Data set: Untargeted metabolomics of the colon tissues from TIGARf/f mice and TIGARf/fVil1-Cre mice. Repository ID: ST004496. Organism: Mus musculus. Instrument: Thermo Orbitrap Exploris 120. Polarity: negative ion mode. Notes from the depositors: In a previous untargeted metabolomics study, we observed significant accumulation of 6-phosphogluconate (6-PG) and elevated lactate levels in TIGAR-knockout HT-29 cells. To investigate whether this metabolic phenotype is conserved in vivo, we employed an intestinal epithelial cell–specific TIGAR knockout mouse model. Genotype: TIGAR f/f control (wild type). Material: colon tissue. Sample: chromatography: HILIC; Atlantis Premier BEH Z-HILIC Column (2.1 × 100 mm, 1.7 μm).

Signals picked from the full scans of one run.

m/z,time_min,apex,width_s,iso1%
161.0455,3.03,3.9e5,1,8
189.0404,3.03,3.9e5,1,-
350.1087,3.03,1.4e6,3,14
224.9621,3.04,1.2e6,6,4
168.9894,3.04,8.9e5,2,-
256.0594,3.04,6.1e5,4,-
129.0194,3.04,1.4e6,4,-
283.0783,3.04,5.8e5,4,10
301.0565,3.04,4.6e5,2,15
112.0517,3.04,4.0e5,2,-
162.0560,3.05,3.1e6,1,-
141.0169,3.05,2.2e6,1,-
187.0420,3.05,1.2e6,2,-
99.0088,3.05,5.6e5,2,-
468.1509,3.05,4.5e5,7,-
495.1699,3.05,1.4e6,7,19
168.9893,3.05,8.1e5,1,-
126.9050,3.05,3.7e5,6,-
160.0404,3.06,7.1e5,3,-
88.0404,3.06,5.5e5,5,-
162.0560,3.06,3.5e6,2,10
174.0170,3.07,1.8e6,2,7
99.0088,3.07,8.2e5,1,4
103.0400,3.07,7.1e5,1,-
288.9657,3.07,4.6e5,2,12
139.9846,3.07,2.8e6,1,-
87.0451,3.07,2.6e6,1,-
274.0181,3.07,9.0e5,2,8
131.0349,3.07,5.4e5,1,-
112.0517,3.07,5.2e5,4,-
215.1289,3.07,5.0e5,2,14
114.0561,3.08,1.4e6,1,-
131.0350,3.09,2.5e6,1,6
187.0420,3.09,8.7e5,5,-
168.9894,3.09,1.1e6,6,-
196.0591,3.09,5.4e5,1,-
289.0388,3.10,3.6e5,2,13
142.9986,3.11,6.3e5,2,-
501.6650,3.11,6.6e5,8,17
162.0560,3.12,1.3e6,2,-
173.0091,3.12,6.9e5,3,-
115.0037,3.12,4.5e5,2,-
121.0295,3.12,1.4e6,1,7
514.6729,3.12,7.4e5,8,49
525.6650,3.12,4.7e5,9,46
165.0193,3.13,1.4e6,1,9
116.9286,3.13,4.4e5,5,-
134.8947,3.13,4.2e5,6,-
162.0560,3.13,1.8e6,2,-
101.0244,3.13,8.6e5,1,5
85.0295,3.13,1.8e6,3,5
181.0717,3.13,5.9e5,2,-
141.0169,3.14,2.0e6,1,-
331.0970,3.14,4.9e5,2,18
112.0517,3.14,4.8e5,3,-
328.0453,3.14,6.8e5,7,16
173.0091,3.15,6.8e5,3,-
251.1013,3.15,4.3e5,7,15
126.9050,3.15,3.4e5,2,-
141.0169,3.16,2.4e6,1,-
187.0419,3.16,1.2e6,4,-
130.0874,3.16,6.5e5,6,-
196.0591,3.18,1.2e6,7,-
183.0663,3.18,7.8e5,4,12
142.9986,3.18,8.8e5,8,-
88.0404,3.18,5.1e5,4,-
87.0087,3.18,4.8e5,3,-
115.0594,3.20,1.5e6,7,3
350.1087,3.20,7.2e5,6,16
173.0091,3.20,6.2e5,5,14
74.0248,3.20,5.4e5,2,-
85.0043,3.20,4.4e5,7,-
190.0438,3.20,3.7e5,1,-
116.0353,3.20,3.5e5,2,6
190.0438,3.22,8.7e5,1,20
202.0485,3.22,5.9e5,1,-
217.0030,3.22,1.2e6,5,9
115.0595,3.22,9.9e5,2,-
88.0404,3.22,4.9e5,2,-
186.0456,3.23,2.2e6,1,-
141.0170,3.23,2.8e6,3,-
201.0255,3.23,1.1e6,10,-
217.0030,3.23,1.1e6,4,10
250.0115,3.23,6.6e5,6,7
274.0181,3.23,5.2e5,3,9
163.0400,3.24,9.1e5,2,-
174.0170,3.24,8.6e5,3,8
284.0516,3.24,4.7e5,3,12
405.1040,3.24,3.6e5,2,24
202.0485,3.24,7.6e5,2,11
262.0697,3.24,7.2e5,3,16
265.0442,3.25,1.9e6,4,9
383.1219,3.25,6.6e5,4,21
146.9660,3.26,3.3e6,12,-
163.0401,3.26,1.2e6,6,-
302.0729,3.27,4.6e5,5,-
126.9050,3.27,3.7e5,4,-
121.9441,3.27,3.8e5,3,-
197.8079,3.27,1.4e6,6,-
195.8108,3.27,1.2e6,4,-
119.9470,3.27,1.0e6,2,-
71.0138,3.27,6.5e5,2,-
119.0503,3.27,4.1e5,6,-
371.1361,3.28,3.8e5,3,-
318.1307,3.28,5.9e5,2,-
116.0717,3.29,1.6e6,2,-
80.9651,3.29,1.6e6,1,-
411.1088,3.29,5.9e5,2,-
226.0124,3.29,3.3e5,3,-
300.0395,3.29,3.5e6,4,8
113.0244,3.29,2.9e6,3,7
238.0252,3.29,1.8e6,4,12
194.9058,3.29,1.4e6,2,-
387.0723,3.29,9.0e5,3,-
345.1774,3.29,7.7e5,2,19
311.9927,3.29,7.6e5,3,-
237.0881,3.29,7.4e5,2,-
109.0294,3.29,7.0e5,2,-
298.0812,3.29,6.5e5,2,-
301.0565,3.29,5.8e5,2,-
122.9758,3.29,5.2e5,4,-
186.0772,3.29,5.1e5,3,-
270.1096,3.29,3.5e5,3,-
175.0248,3.30,3.3e6,3,6
99.0088,3.30,2.9e6,2,-
87.0087,3.30,2.6e6,1,-
136.0074,3.30,2.3e6,1,-
146.0459,3.30,1.1e6,2,-
344.1457,3.30,6.3e5,2,-
337.0395,3.30,6.2e5,2,-
293.1757,3.30,5.7e5,3,-
116.0353,3.30,5.5e5,2,-
126.9050,3.30,5.5e5,2,-
248.0775,3.30,5.1e5,3,-
433.1136,3.30,4.6e5,2,-
144.0302,3.30,4.5e5,3,-
170.0459,3.30,3.9e5,3,-
312.9317,3.30,3.5e5,3,-
191.0197,3.30,3.4e6,3,6
204.0877,3.30,2.9e6,3,12
173.0091,3.30,2.9e6,5,7
207.0682,3.30,2.6e6,3,-
245.0434,3.30,2.5e6,2,10
198.9543,3.30,2.2e6,1,-
149.0455,3.30,1.9e6,4,-
160.8420,3.30,1.9e6,14,-
162.8392,3.30,1.8e6,17,-
82.0298,3.30,1.7e6,3,-
101.0244,3.30,1.6e6,4,-
228.9934,3.30,1.6e6,4,-
209.0666,3.30,1.6e6,3,6
126.0197,3.30,1.6e6,3,-
111.0088,3.30,1.5e6,4,-
88.0404,3.30,1.5e6,5,-
402.1168,3.30,1.3e6,3,18
463.1221,3.30,9.7e5,3,18
201.1132,3.30,9.0e5,2,-
179.0561,3.30,8.7e5,4,-
74.0247,3.30,8.7e5,4,-
176.0564,3.30,6.9e5,3,-
206.0718,3.30,6.7e5,3,-
279.0894,3.30,6.5e5,2,-
469.2077,3.30,6.5e5,3,-
201.0172,3.30,6.4e5,3,-
102.0197,3.30,5.8e5,2,-
266.8039,3.30,5.7e5,4,-
137.8919,3.30,5.1e5,7,-
359.1244,3.30,5.0e5,3,-
225.0517,3.30,4.9e5,2,-
83.0138,3.30,4.9e5,4,-
192.0335,3.30,4.8e5,2,-
171.0663,3.30,4.8e5,3,-
103.0037,3.30,4.8e5,4,-
309.9362,3.30,4.4e5,2,-
240.0806,3.30,4.2e5,4,-
161.0455,3.30,4.1e5,3,-
265.0376,3.30,3.9e5,2,-
138.0231,3.30,3.8e5,2,-
315.1562,3.30,3.8e5,6,-
358.0070,3.30,3.6e5,3,-
242.1146,3.30,3.5e5,3,-
177.0405,3.30,3.4e5,4,-
119.0350,3.31,2.3e6,3,-
267.0349,3.31,1.7e6,3,-
85.0295,3.31,1.6e6,6,-
187.0419,3.31,1.6e6,2,-
71.0139,3.31,1.6e6,4,-
360.0709,3.31,1.6e6,3,13
284.0491,3.31,1.5e6,3,12
128.8921,3.31,1.4e6,1,-
241.0013,3.31,1.2e6,3,-
167.0209,3.31,9.8e5,1,-
182.9301,3.31,9.1e5,3,-
147.0299,3.31,9.0e5,4,-
313.0565,3.31,8.5e5,4,-
294.9934,3.31,8.1e5,4,-
208.9346,3.31,8.0e5,3,-
203.1037,3.31,7.7e5,3,-
349.0578,3.31,7.1e5,7,-
208.9858,3.31,6.7e5,4,-
266.0385,3.31,5.7e5,2,-
255.1350,3.31,5.7e5,3,-
243.1350,3.31,5.3e5,4,-
324.0725,3.31,4.9e5,2,30
363.0221,3.31,4.6e5,2,-
275.9866,3.31,4.5e5,2,-
210.9316,3.31,4.4e5,2,-
163.0612,3.31,4.3e5,3,-
161.0092,3.31,4.1e5,4,-
150.8867,3.31,3.8e5,5,-
283.0482,3.31,3.7e5,2,-
371.0080,3.31,3.5e5,2,-
87.0087,3.31,2.4e6,2,-
343.0503,3.31,9.8e5,4,-
268.8009,3.31,8.4e5,4,-
276.9779,3.31,6.6e5,3,-
270.7980,3.31,6.5e5,4,-
249.0244,3.31,6.1e5,2,-
210.8423,3.31,5.4e5,3,-
273.9894,3.31,5.3e5,3,-
313.0399,3.31,4.8e5,4,-
155.8656,3.31,3.9e5,7,-
132.0667,3.31,3.9e5,3,-
210.0441,3.31,3.8e5,2,-
155.9111,3.32,2.7e6,4,-
206.0459,3.32,2.7e6,7,12
166.8366,3.32,2.3e6,5,-
218.1034,3.32,2.1e6,9,-
157.9082,3.32,2.0e6,3,-
202.0788,3.32,2.0e6,6,17
142.9986,3.32,1.9e6,5,-
168.8320,3.32,1.6e6,4,8
312.9083,3.32,1.4e6,4,23
135.8948,3.32,1.4e6,4,-
203.0866,3.32,1.3e6,5,-
194.9058,3.32,1.3e6,2,-
96.9221,3.32,1.2e6,7,-
160.0615,3.32,1.1e6,5,-
319.0066,3.32,1.1e6,9,-
162.0561,3.32,1.1e6,7,-
168.9893,3.32,9.1e5,9,-
197.9579,3.32,8.7e5,6,-
223.0087,3.32,8.1e5,3,-
229.1445,3.32,7.4e5,3,-
199.8050,3.32,7.1e5,7,-
112.9881,3.32,7.1e5,4,-
300.9680,3.32,6.3e5,2,-
166.9837,3.32,5.8e5,3,-
330.9189,3.32,4.4e5,5,-
152.8837,3.32,4.4e5,4,-
257.9247,3.32,4.3e5,9,-
282.0334,3.32,4.2e5,3,-
275.0231,3.32,4.0e5,2,-
159.9055,3.32,4.0e5,4,-
208.8453,3.32,3.9e5,4,-
237.0243,3.32,3.9e5,1,-
267.0735,3.32,3.8e5,11,-
108.9020,3.32,3.5e5,4,-
134.0472,3.32,3.5e5,9,-
166.8350,3.32,3.4e6,4,-
164.8379,3.32,1.8e6,2,-
283.0298,3.32,1.5e6,8,-
258.9210,3.32,1.4e6,10,-
186.0456,3.32,6.8e5,7,-
201.0709,3.32,6.4e5,4,22
169.8315,3.32,6.4e5,4,-
258.1096,3.32,5.6e5,3,-
154.9474,3.32,4.9e5,15,-
160.9912,3.32,4.3e5,4,-
311.9121,3.32,4.1e5,3,-
172.9579,3.32,4.1e5,5,-
136.8629,3.32,4.0e5,1,-
197.0316,3.32,3.5e5,2,-
321.0036,3.32,3.3e5,10,-
167.0210,3.32,2.6e6,2,-
137.0244,3.32,3.6e5,6,-
275.9353,3.33,9.8e5,11,-
138.9238,3.33,7.1e5,5,-
277.9313,3.33,6.4e5,10,-
278.9284,3.33,4.1e5,5,-
380.9048,3.33,3.3e5,5,-
198.9543,3.34,3.1e6,5,-
128.8922,3.34,2.8e6,14,14
191.0197,3.34,1.9e6,3,-
103.0401,3.34,1.5e6,6,-
110.9758,3.34,1.4e6,5,-
78.9590,3.34,9.1e5,4,-
277.0678,3.34,8.8e5,9,-
283.1412,3.34,8.8e5,5,-
82.9610,3.34,6.4e5,5,-
146.8668,3.34,6.4e5,11,-
74.9619,3.34,4.8e5,5,-
132.8679,3.35,1.8e6,3,-
132.8863,3.35,9.7e5,14,-
199.0724,3.35,7.9e5,3,-
144.8697,3.36,5.6e5,10,-
109.0295,3.36,3.4e5,2,-
322.1144,3.37,1.5e6,4,-
160.0615,3.37,5.9e5,1,-
199.9539,3.37,4.3e5,8,-
194.0492,3.38,7.3e5,1,-
191.0197,3.39,1.4e6,1,-
194.0492,3.40,1.0e6,2,-
130.0874,3.40,6.8e5,21,-
337.0445,3.41,8.0e5,4,-
116.0353,3.41,1.1e6,1,-
75.0088,3.41,4.9e5,5,-
132.8679,3.42,3.2e6,5,-
198.9543,3.42,2.6e6,9,-
74.0247,3.42,1.4e6,2,-
303.2330,3.42,7.8e5,21,-
329.1032,3.42,3.9e5,5,-
187.0419,3.42,1.5e6,4,-
112.9225,3.42,1.5e6,4,-
114.9207,3.42,7.0e5,6,-
162.0560,3.42,5.6e5,7,-
164.0717,3.42,4.6e5,14,-
114.0561,3.43,1.8e6,2,-
289.0696,3.43,3.3e5,9,-
74.0248,3.43,1.7e6,2,-
116.0353,3.44,2.2e6,2,-
167.0210,3.44,1.4e6,4,8
199.0724,3.44,5.5e5,3,-
218.0864,3.45,5.2e5,3,-
206.0459,3.45,1.2e6,7,-
404.1325,3.45,3.9e5,6,-
467.1920,3.46,2.0e6,6,26
191.0197,3.46,1.7e6,6,-
114.0561,3.46,1.7e6,2,-
112.9225,3.46,1.6e6,2,-
322.1144,3.46,1.1e6,4,-
168.9893,3.46,1.1e6,4,-
180.0336,3.46,4.1e5,5,-
156.9122,3.46,9.2e5,8,-
224.0403,3.47,5.8e5,3,-
99.9258,3.48,6.0e5,12,-
134.8661,3.49,1.0e6,12,-
74.0247,3.49,1.4e6,3,-
102.0197,3.49,4.6e5,9,-
126.0310,3.49,4.0e5,11,-
134.8649,3.50,2.1e6,11,-
136.8633,3.50,1.0e6,9,-
135.0313,3.50,1.6e6,9,-
114.0561,3.50,1.4e6,2,-
78.9590,3.50,8.9e5,9,-
75.0088,3.50,6.5e5,5,-
151.0262,3.51,1.1e6,8,8
163.0612,3.51,6.9e5,3,-
82.9610,3.51,5.0e5,7,-
112.9880,3.51,3.9e5,2,-
171.0775,3.51,3.6e5,7,-
178.8588,3.51,3.7e5,12,-
117.0194,3.51,1.0e6,4,-
142.0510,3.51,6.9e5,10,-
168.9893,3.52,1.2e6,6,-
75.0088,3.52,7.5e5,4,-
130.8893,3.52,2.3e6,5,-
112.9225,3.52,1.9e6,5,-
96.9221,3.52,1.1e6,6,-
151.0262,3.52,1.0e6,2,-
114.9207,3.52,1.0e6,9,-
343.0503,3.53,2.1e6,3,-
386.1200,3.53,1.6e6,3,16
96.9696,3.53,1.5e6,15,-
78.9590,3.53,1.3e6,2,-
306.0766,3.53,1.2e6,4,-
283.0299,3.53,1.1e6,2,-
147.0492,3.53,6.4e5,3,-
342.0540,3.53,6.1e5,2,-
158.9391,3.53,5.1e5,15,-
314.9053,3.53,4.7e5,2,-
297.0455,3.53,4.5e5,2,-
278.0543,3.53,4.4e5,2,-
345.1774,3.53,4.1e5,3,-
165.0404,3.53,3.7e5,4,-
377.0851,3.53,3.6e5,3,-
321.0036,3.53,3.5e5,2,-
243.0623,3.53,3.3e5,4,-
155.9111,3.53,2.6e6,3,-
173.0091,3.53,2.6e6,2,-
157.9082,3.53,2.1e6,3,16
87.0088,3.53,1.3e6,5,-
179.0561,3.53,1.0e6,4,-
241.0013,3.53,9.2e5,2,-
104.0353,3.53,8.9e5,3,-
319.0066,3.53,8.7e5,2,-
116.9286,3.53,7.6e5,5,-
208.9346,3.53,6.5e5,2,-
300.9681,3.53,5.5e5,2,-
180.8595,3.53,5.3e5,5,-
161.0455,3.53,5.2e5,2,-
82.9541,3.53,5.0e5,5,-
166.9837,3.53,4.4e5,4,-
225.0551,3.53,4.1e5,2,-
359.0744,3.53,4.0e5,2,-
226.0833,3.53,3.9e5,2,-
210.9317,3.53,3.8e5,1,-
166.0180,3.53,3.7e5,3,-
172.0979,3.53,3.7e5,9,-
265.0737,3.53,3.6e5,4,-
